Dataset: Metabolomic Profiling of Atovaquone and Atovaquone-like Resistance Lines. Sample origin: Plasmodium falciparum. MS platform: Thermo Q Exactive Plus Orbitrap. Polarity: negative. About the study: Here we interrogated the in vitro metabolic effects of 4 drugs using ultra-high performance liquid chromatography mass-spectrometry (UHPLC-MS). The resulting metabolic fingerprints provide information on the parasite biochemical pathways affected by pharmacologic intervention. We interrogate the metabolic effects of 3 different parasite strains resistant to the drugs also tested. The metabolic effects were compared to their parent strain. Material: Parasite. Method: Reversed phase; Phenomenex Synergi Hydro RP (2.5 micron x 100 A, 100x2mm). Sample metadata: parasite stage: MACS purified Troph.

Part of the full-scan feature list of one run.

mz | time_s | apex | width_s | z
304.079 | 829 | 1.2e6 | 7 | 1
158.119 | 829 | 8.4e5 | 50 | -
175.097 | 830 | 7.7e6 | 8 | 1
161.082 | 831 | 1.3e6 | 8 | 1
276.988 | 835 | 1.3e7 | 6 | 1
145.087 | 836 | 3.5e7 | 9 | 1
426.023 | 836 | 1.8e7 | 8 | 1
227.090 | 837 | 1.1e6 | 14 | -
143.035 | 838 | 8.3e6 | 8 | 1
303.083 | 838 | 1.3e6 | 11 | 1
422.088 | 842 | 2.2e6 | 7 | 1
305.045 | 844 | 5.3e6 | 6 | 1
169.048 | 848 | 1.8e6 | 33 | 1
286.239 | 849 | 7.3e6 | 10 | 1
127.076 | 853 | 1.2e6 | 27 | 1
111.082 | 853 | 1.3e6 | 7 | 1
172.098 | 856 | 1.0e6 | 12 | 1
171.066 | 862 | 8.0e5 | 9 | 1
305.045 | 862 | 1.3e7 | 8 | 1
121.030 | 862 | 1.9e6 | 6 | 1
357.156 | 864 | 2.7e7 | 6 | 1
297.134 | 864 | 1.4e7 | 6 | 1
343.140 | 864 | 1.8e6 | 6 | 1
385.187 | 864 | 1.2e6 | 6 | 1
208.134 | 865 | 1.5e6 | 8 | 1
320.062 | 866 | 7.2e6 | 6 | 1
302.052 | 866 | 9.0e5 | 6 | 1
159.102 | 869 | 1.6e8 | 9 | -
241.106 | 869 | 4.3e6 | 10 | -
205.105 | 869 | 1.5e6 | 9 | 1
203.110 | 869 | 1.3e6 | 14 | 1
327.199 | 871 | 1.6e6 | 6 | 1
160.106 | 871 | 1.4e7 | 9 | 1
319.213 | 871 | 1.1e7 | 6 | 1
341.195 | 871 | 3.5e6 | 7 | 1
161.106 | 871 | 9.7e5 | 9 | 1
157.087 | 872 | 6.1e6 | 12 | 1
457.245 | 873 | 1.0e7 | 6 | 1
165.019 | 874 | 4.8e6 | 6 | 1
385.187 | 874 | 1.0e6 | 7 | 1
155.072 | 875 | 4.1e6 | 9 | 1
286.239 | 877 | 3.8e6 | 9 | 1
145.087 | 879 | 4.2e7 | 8 | 1
305.197 | 879 | 1.7e6 | 7 | 1
227.090 | 879 | 1.4e6 | 6 | 1
187.098 | 879 | 9.6e5 | 16 | 1
388.271 | 879 | 9.4e5 | 18 | -
144.067 | 881 | 2.0e6 | 8 | 1
345.276 | 882 | 9.4e5 | 9 | 1
288.182 | 883 | 3.8e6 | 11 | 1
173.082 | 883 | 3.5e6 | 8 | 1
610.113 | 886 | 4.3e6 | 6 | 1
457.245 | 888 | 4.4e6 | 7 | 1
304.553 | 888 | 2.2e6 | 8 | 2
471.224 | 888 | 7.6e5 | 6 | 1
357.156 | 889 | 1.2e8 | 7 | 1
297.134 | 889 | 4.3e7 | 7 | 1
333.111 | 889 | 1.0e7 | 7 | 1
443.229 | 889 | 2.2e6 | 7 | 1
360.130 | 889 | 1.1e6 | 7 | 1
343.140 | 890 | 5.4e6 | 8 | 1
385.187 | 890 | 3.2e6 | 8 | 1
123.618 | 890 | 1.1e6 | 7 | -
603.262 | 890 | 9.3e5 | 5 | 1
439.159 | 890 | 7.8e5 | 8 | 1
175.097 | 890 | 7.2e6 | 9 | 1
171.066 | 893 | 7.9e6 | 7 | 1
127.076 | 893 | 1.0e6 | 8 | 1
159.066 | 894 | 8.6e5 | 13 | 1
481.977 | 895 | 7.9e6 | 7 | 1
465.983 | 895 | 1.7e6 | 7 | 1
170.082 | 895 | 8.2e6 | 6 | 1
156.103 | 896 | 1.6e6 | 31 | 1
187.098 | 896 | 1.1e6 | 10 | 1
579.027 | 897 | 1.1e6 | 6 | 1
115.921 | 897 | 7.7e5 | 32 | -
286.934 | 898 | 3.6e6 | 8 | -
162.982 | 900 | 7.8e5 | 6 | -
264.952 | 901 | 2.2e8 | 8 | 1
530.911 | 901 | 2.2e7 | 6 | 1
166.975 | 901 | 4.5e6 | 9 | 1
185.082 | 901 | 1.5e6 | 6 | 1
552.893 | 901 | 1.2e6 | 6 | -
130.944 | 901 | 8.3e5 | 34 | -
133.014 | 901 | 7.8e5 | 46 | -
333.111 | 902 | 7.9e6 | 12 | 1
297.134 | 903 | 3.2e7 | 9 | 1
244.155 | 905 | 3.7e6 | 8 | 1
388.945 | 905 | 1.9e6 | 7 | 1
360.130 | 905 | 1.2e6 | 13 | -
748.921 | 905 | 2.8e6 | 5 | 1
345.133 | 905 | 1.0e6 | 12 | 1
390.048 | 905 | 7.4e5 | 5 | 2
504.943 | 906 | 8.2e5 | 6 | 1
402.995 | 907 | 2.7e6 | 8 | 1
744.084 | 907 | 7.8e5 | 6 | 1
482.961 | 908 | 4.8e7 | 9 | 1
521.983 | 908 | 4.5e6 | 9 | 1
246.941 | 908 | 1.7e6 | 7 | 1
771.948 | 909 | 1.4e6 | 5 | 1
154.124 | 909 | 9.5e5 | 9 | 1
989.957 | 909 | 8.7e5 | 6 | 1
426.022 | 912 | 2.3e6 | 10 | 1
335.099 | 912 | 7.5e5 | 9 | -
505.988 | 913 | 8.1e7 | 12 | 1
480.982 | 913 | 7.8e6 | 8 | 1
527.970 | 916 | 1.8e6 | 21 | 1
264.137 | 917 | 1.0e6 | 9 | -
288.182 | 919 | 2.2e6 | 21 | 1
186.114 | 922 | 1.1e6 | 8 | 1
198.114 | 922 | 9.2e5 | 8 | 1
274.166 | 922 | 8.7e5 | 17 | 1
489.994 | 923 | 1.4e6 | 12 | 1
275.069 | 923 | 8.0e5 | 6 | 1
187.098 | 923 | 1.9e6 | 8 | 1
160.106 | 923 | 8.0e5 | 13 | 1
286.239 | 928 | 1.4e7 | 7 | 1
214.181 | 928 | 2.7e6 | 12 | 1
155.071 | 928 | 1.2e6 | 12 | 1
228.160 | 928 | 1.1e6 | 17 | 1
272.114 | 931 | 1.1e6 | 4 | 1
256.228 | 931 | 8.9e5 | 8 | -
333.111 | 935 | 1.4e6 | 8 | 1
357.156 | 935 | 9.8e6 | 8 | 1
603.262 | 935 | 9.0e5 | 6 | 1
297.134 | 936 | 1.0e7 | 8 | 1
388.271 | 948 | 7.5e5 | 11 | 1
319.213 | 951 | 4.7e6 | 8 | 1
341.195 | 951 | 7.8e5 | 6 | 1
286.239 | 963 | 2.3e6 | 10 | 1
357.313 | 965 | 1.8e6 | 16 | 1
634.322 | 970 | 1.3e6 | 9 | 1
318.154 | 978 | 7.7e5 | 9 | 1
445.700 | 986 | 1.3e6 | 8 | 2
892.407 | 986 | 9.1e5 | 8 | 1
286.239 | 994 | 2.7e6 | 10 | 1
300.254 | 997 | 2.3e7 | 11 | 1
406.279 | 997 | 1.2e6 | 23 | 1
459.381 | 997 | 8.6e5 | 8 | 1
317.244 | 998 | 1.9e6 | 10 | 1
529.422 | 1002 | 9.9e5 | 8 | 1
288.182 | 1003 | 7.7e6 | 9 | 1
270.244 | 1008 | 4.2e6 | 16 | 1
284.223 | 1009 | 1.6e6 | 11 | 1
272.187 | 1014 | 1.2e6 | 10 | 1
359.292 | 1018 | 7.5e5 | 12 | 1
294.133 | 1020 | 9.6e5 | 8 | 1
318.154 | 1020 | 9.1e5 | 9 | -
425.266 | 1020 | 8.5e5 | 6 | 1
353.049 | 1022 | 9.0e6 | 7 | 1
552.438 | 1022 | 7.4e5 | 7 | 1
399.323 | 1022 | 2.0e6 | 12 | 1
254.140 | 1031 | 3.5e6 | 7 | 1
353.281 | 1031 | 1.6e6 | 10 | 1
275.026 | 1032 | 2.8e7 | 6 | 1
551.060 | 1032 | 1.2e6 | 5 | 1
274.203 | 1034 | 1.7e6 | 11 | -
270.244 | 1036 | 3.4e6 | 7 | 1
441.334 | 1042 | 1.0e6 | 8 | 1
469.292 | 1042 | 2.9e6 | 6 | 1
436.319 | 1042 | 1.6e6 | 7 | 1
253.156 | 1044 | 1.5e6 | 7 | 1
453.297 | 1045 | 4.5e7 | 6 | 1
475.279 | 1045 | 8.3e6 | 6 | 1
308.148 | 1045 | 3.0e6 | 12 | 1
385.271 | 1045 | 9.0e5 | 9 | 1
566.454 | 1045 | 8.9e5 | 8 | 1
300.254 | 1045 | 6.7e6 | 11 | -
455.312 | 1045 | 1.4e6 | 9 | 1
332.170 | 1047 | 2.2e6 | 16 | 1
301.258 | 1047 | 1.2e6 | 11 | 1
331.173 | 1047 | 1.1e6 | 15 | -
340.213 | 1052 | 1.1e6 | 9 | 1
282.208 | 1058 | 2.3e6 | 7 | 1
342.229 | 1058 | 9.0e5 | 8 | 1
343.260 | 1062 | 1.2e6 | 11 | 1
406.279 | 1063 | 1.1e6 | 6 | 1
300.254 | 1064 | 1.7e7 | 7 | 1
298.203 | 1064 | 1.8e6 | 7 | 1
353.281 | 1064 | 8.8e5 | 12 | 1
284.259 | 1066 | 3.7e7 | 8 | 1
346.277 | 1066 | 4.0e6 | 8 | 1
366.263 | 1066 | 1.1e6 | 9 | 1
390.284 | 1066 | 1.1e6 | 9 | 1
401.339 | 1067 | 1.3e6 | 10 | 1
569.526 | 1067 | 1.1e6 | 5 | 1
345.281 | 1067 | 9.1e5 | 8 | -
513.427 | 1071 | 1.9e6 | 5 | 1
428.313 | 1071 | 9.8e5 | 8 | 1
288.181 | 1072 | 6.8e6 | 6 | 1
340.213 | 1072 | 2.2e6 | 6 | 1
455.312 | 1074 | 2.3e6 | 7 | 1
469.328 | 1075 | 1.5e6 | 15 | 1
507.344 | 1075 | 8.8e5 | 6 | 1
450.299 | 1075 | 8.3e5 | 7 | 1
308.148 | 1076 | 2.1e6 | 11 | 1
475.279 | 1076 | 8.7e6 | 7 | 1
724.414 | 1076 | 7.5e5 | 7 | 1
453.297 | 1077 | 5.8e7 | 6 | 1
468.308 | 1078 | 8.1e5 | 6 | 1
